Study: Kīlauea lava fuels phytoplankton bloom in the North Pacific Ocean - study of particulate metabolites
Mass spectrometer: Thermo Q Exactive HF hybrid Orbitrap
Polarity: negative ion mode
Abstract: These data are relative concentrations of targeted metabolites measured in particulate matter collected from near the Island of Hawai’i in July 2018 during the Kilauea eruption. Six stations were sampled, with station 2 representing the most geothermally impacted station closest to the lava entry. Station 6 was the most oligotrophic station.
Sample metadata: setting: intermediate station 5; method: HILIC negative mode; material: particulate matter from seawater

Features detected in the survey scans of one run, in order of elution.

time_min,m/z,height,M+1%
11.58,195.0506,7.6e4,-
11.59,194.9054,2.2e5,-
11.59,170.9962,1.2e5,-
11.59,327.0158,1.0e5,-
11.59,307.0525,9.7e4,-
11.59,305.0195,6.8e4,-
11.59,103.0389,6.4e4,-
11.59,180.9419,4.7e4,-
11.61,61.1147,3.1e5,-
11.61,208.9343,2.8e5,-
11.61,280.1041,1.5e5,-
11.62,388.1230,3.2e5,-
11.62,377.0861,2.7e5,-
11.62,210.9315,1.2e5,-
11.62,232.9247,9.2e4,-
11.62,355.1539,9.0e4,-
11.62,153.9476,8.5e4,-
11.62,286.9124,8.2e4,-
11.62,138.0187,7.0e4,-
11.62,326.0202,6.2e4,-
11.62,212.8727,4.7e4,-
11.62,207.9529,4.2e4,-
11.64,125.8991,3.1e5,-
11.64,399.1551,1.9e5,-
11.64,269.1146,1.9e5,-
11.64,254.8822,1.2e5,-
11.64,411.0958,1.1e5,-
11.64,379.0829,8.8e4,-
11.64,390.1202,7.3e4,-
11.64,313.1046,6.9e4,-
11.64,283.6295,6.3e4,-
11.64,432.0727,4.1e4,-
11.64,434.0711,4.0e4,-
11.65,172.9573,3.1e5,-
11.65,375.1190,2.2e5,-
11.65,148.1125,4.4e4,-
11.67,353.0846,1.9e5,-
11.67,154.9467,1.7e5,-
11.67,169.0135,9.7e4,-
11.67,211.1087,9.6e4,-
11.67,166.0285,8.0e4,-
11.67,60.9795,8.0e4,-
11.67,298.9777,5.1e4,-
11.68,60.9666,1.8e5,-
11.68,243.1350,1.6e5,-
11.68,61.0022,1.6e5,-
11.68,187.0243,1.4e5,-
11.68,61.0107,1.1e5,-
11.68,225.1242,9.0e4,-
11.68,111.0077,9.0e4,-
11.68,139.0028,7.4e4,-
11.68,114.9007,6.6e4,-
11.68,233.1546,3.7e4,-
11.70,61.0167,1.9e5,-
11.70,227.7174,8.9e4,-
11.70,152.9703,6.7e4,-
11.70,96.9837,6.4e4,-
11.70,116.9489,5.3e4,-
11.73,134.9596,2.9e5,-
11.73,107.0352,1.3e5,-
11.73,256.2364,1.0e5,-
11.73,239.1131,4.2e4,-
11.77,129.0547,5.9e4,-
11.77,121.9546,5.5e4,-
11.79,114.9351,2.6e5,-
11.79,237.1245,1.6e5,-
11.81,77.9684,8.3e4,-
11.82,61.0169,1.6e5,-
11.82,89.0232,8.0e4,-
11.82,60.9762,6.9e4,-
11.82,118.0404,4.1e4,-
11.84,284.2678,8.3e4,-
11.84,175.0306,4.9e4,-
11.85,60.8695,3.1e5,-
11.85,61.1147,3.0e5,-
11.85,61.0270,1.6e5,-
11.85,222.9298,7.2e4,-
11.87,78.9657,8.2e4,-
11.87,98.0236,5.4e4,-
11.87,117.9276,5.0e4,-
11.88,239.1132,4.4e4,-
11.90,311.8976,5.0e4,-
11.91,157.0003,8.2e4,-
11.91,104.0343,7.2e4,-
11.91,199.1699,6.8e4,-
11.93,61.0363,9.1e4,-
11.93,441.1260,7.2e4,-
11.93,218.9696,6.1e4,-
11.94,114.9352,2.9e5,-
11.94,61.0079,1.1e5,-
11.94,211.2817,5.5e4,-
11.96,60.9474,1.6e5,-
11.96,230.9547,4.1e4,-
11.97,146.0451,6.6e4,-
11.99,157.9971,7.8e4,-
12.00,74.0236,2.6e5,-
12.00,87.0076,9.1e4,-
12.00,60.9760,8.1e4,-
12.00,63.9995,6.1e4,-
12.02,166.0220,9.9e4,-
12.02,76.9969,4.3e4,-
12.05,96.9590,9.4e4,-
12.07,107.0353,1.2e5,-
12.07,61.0107,9.8e4,-
12.07,254.8820,4.6e4,-
12.08,214.0484,2.5e5,-
12.08,60.9665,1.4e5,-
12.08,98.0236,6.4e4,-
12.08,129.0547,5.8e4,-
12.08,157.0114,4.7e4,-
12.11,139.0315,1.5e5,-
12.14,391.0217,1.2e5,-
12.14,347.0597,7.4e4,-
12.14,350.0445,6.6e4,-
12.14,348.8811,6.5e4,-
12.16,60.9766,1.0e5,-
12.16,84.0079,7.1e4,-
12.16,117.0910,5.9e4,-
12.17,61.0358,1.0e5,-
12.17,207.9531,9.2e4,-
12.17,222.9299,5.2e4,-
12.19,130.9827,7.9e4,-
12.19,185.0449,7.6e4,-
12.20,199.1698,8.4e4,-
12.20,103.0389,7.6e4,-
12.20,170.9130,6.2e4,-
12.22,114.9352,2.8e5,-
12.22,284.2680,8.4e4,-
12.23,188.0559,1.4e5,-
12.23,134.0462,8.6e4,-
12.23,145.0500,7.6e4,-
12.23,190.9182,7.5e4,-
12.23,264.9430,6.9e4,-
12.23,175.0306,4.6e4,-
12.25,161.9793,6.5e4,-
12.26,61.0169,1.3e5,-
12.28,118.0403,6.1e4,-
12.30,60.9570,1.3e5,-
12.31,61.0066,8.0e4,-
12.33,87.0440,1.5e5,-
12.33,132.0558,1.1e5,-
12.34,243.0004,1.5e5,-
12.34,259.0133,1.2e5,-
12.34,205.9887,1.1e5,-
12.34,60.9744,7.8e4,-
12.34,211.2817,6.8e4,-
12.36,244.0164,1.7e5,-
12.36,202.0030,1.6e5,-
12.36,214.0206,1.2e5,-
12.36,101.0597,1.1e5,-
12.36,302.0071,9.7e4,-
12.36,136.8908,8.1e4,-
12.36,129.0547,6.7e4,-
12.37,203.9916,2.8e5,-
12.37,83.0239,1.8e5,-
12.37,107.0352,1.7e5,-
12.37,154.9466,1.1e5,-
12.37,96.9534,8.2e4,-
12.37,245.0175,6.7e4,-
12.39,110.9842,9.2e4,-
12.39,259.9941,8.6e4,-
12.39,112.9845,7.3e4,-
12.39,212.8725,7.0e4,-
12.39,87.0076,6.8e4,-
12.40,335.0988,2.6e5,-
12.40,170.9962,8.6e4,-
12.40,148.1123,6.5e4,-
12.42,78.9579,1.0e5,-
12.42,147.0291,6.6e4,-
12.42,138.0188,6.5e4,-
12.43,214.0799,2.3e5,-
12.43,170.8325,9.2e4,-
12.45,61.0104,1.2e5,-
12.45,222.9299,6.6e4,-
12.46,270.0661,1.2e5,-
12.48,107.0352,1.8e5,-
12.48,208.9344,7.8e4,-
12.48,433.1095,5.4e4,-
12.49,391.1234,3.1e5,-
12.49,60.8695,3.1e5,-
12.49,377.0863,1.9e5,-
12.49,355.1540,1.0e5,-
12.49,435.0738,9.5e4,-
12.51,375.1191,3.0e5,-
12.51,399.1552,1.6e5,-
12.51,388.1233,1.3e5,-
12.51,411.0959,9.1e4,-
12.53,433.0758,9.2e4,-
12.54,92.0494,1.4e5,-
12.54,391.0967,5.0e4,-
12.56,223.7979,4.2e4,-
12.57,114.9352,3.1e5,-
12.57,61.0167,1.1e5,-
12.59,214.0804,2.4e5,-
12.59,109.0397,1.4e5,-
12.59,61.0104,1.0e5,-
12.59,190.9182,7.6e4,-
12.59,76.9968,5.2e4,-
12.60,172.0096,1.3e5,-
12.60,171.1384,9.9e4,-
